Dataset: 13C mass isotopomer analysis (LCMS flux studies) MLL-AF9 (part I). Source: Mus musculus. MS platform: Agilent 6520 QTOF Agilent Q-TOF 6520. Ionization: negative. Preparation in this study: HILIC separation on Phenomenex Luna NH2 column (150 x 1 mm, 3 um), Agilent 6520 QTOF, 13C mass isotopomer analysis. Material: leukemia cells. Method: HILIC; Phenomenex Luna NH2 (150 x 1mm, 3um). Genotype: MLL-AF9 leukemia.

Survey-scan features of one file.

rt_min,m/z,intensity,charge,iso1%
5.53,345.090,1.5e3,-,-
5.53,274.052,1.3e3,-,-
5.54,801.562,3.2e3,-,-
5.56,326.036,1.2e3,-,-
5.56,227.138,1.2e3,-,-
5.58,546.464,4.9e3,-,-
5.58,689.556,2.9e3,-,-
5.58,872.547,2.2e3,-,-
5.58,745.531,1.4e3,-,-
5.59,321.084,1.4e3,-,-
5.61,548.465,2.4e3,-,-
5.61,818.615,1.5e3,-,-
5.61,690.538,1.4e3,-,-
5.61,243.177,1.3e3,-,-
5.63,598.479,2.3e3,-,-
5.63,866.558,2.1e3,-,-
5.66,369.238,2.1e3,-,-
5.66,827.568,1.4e3,1,75
5.66,695.498,1.2e3,-,-
5.68,802.558,4.0e3,-,-
5.68,569.273,1.9e3,-,-
5.68,804.548,1.8e3,-,-
5.68,758.545,1.4e3,-,-
5.68,515.281,1.4e3,-,-
5.68,820.623,1.3e3,-,-
5.68,644.586,1.3e3,-,-
5.68,850.632,1.3e3,-,-
5.71,597.480,2.7e3,-,-
5.73,777.552,3.1e3,-,-
5.73,321.081,1.6e3,-,-
5.73,116.054,1.3e3,-,-
5.74,845.556,3.2e3,-,-
5.74,848.651,2.9e3,-,-
5.74,821.535,2.4e3,-,-
5.78,698.566,1.4e3,-,-
5.81,804.552,1.7e3,1,53
5.81,667.605,1.5e3,-,-
5.83,803.562,1.9e3,-,-
5.83,866.570,1.6e3,-,-
5.84,671.612,1.7e3,-,-
